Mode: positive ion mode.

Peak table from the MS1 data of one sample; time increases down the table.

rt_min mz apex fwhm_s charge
10.92 184.985 2.5e1 9 -
10.92 144.991 6.9e0 5 -
10.93 140.961 9.1e0 5 -
10.93 115.969 2.1e1 8 -
10.93 117.965 9.1e0 6 -
10.94 100.018 8.1e0 15 -
10.94 242.875 5.8e0 4 -
10.96 139.992 2.9e1 6 -
10.97 130.014 1.4e1 13 -
10.98 775.355 1.4e1 4 -
10.98 144.984 1.0e1 5 -
10.99 144.978 9.1e0 4 -
11.00 115.972 2.5e1 16 -
11.00 140.995 1.7e1 5 -
11.00 143.958 1.7e1 4 -
11.01 333.116 1.2e1 6 -
11.03 258.879 7.1e0 5 -
11.03 595.248 6.1e0 4 -
11.04 128.954 2.4e1 6 -
11.04 110.528 5.1e0 5 -
11.05 117.971 9.1e0 4 -
11.05 101.012 6.1e0 5 -
11.06 141.965 3.8e1 4 -
11.06 111.522 2.2e1 5 -
11.08 111.526 2.7e1 17 -
11.08 776.384 1.7e1 4 -
11.08 154.990 1.4e1 4 -
11.09 506.234 2.0e1 2 -
11.09 528.211 1.7e1 8 -
11.09 366.354 1.1e1 6 -
11.10 259.198 6.1e0 6 -
11.11 184.987 2.1e1 4 -
11.11 469.211 1.9e1 6 -
11.11 775.366 1.8e1 8 -
11.11 467.107 8.1e0 5 -
11.12 559.141 2.1e1 4 -
11.12 561.132 1.8e1 4 -
11.12 488.219 1.6e1 8 -
11.12 112.519 1.4e1 8 -
11.12 829.255 8.5e0 3 -
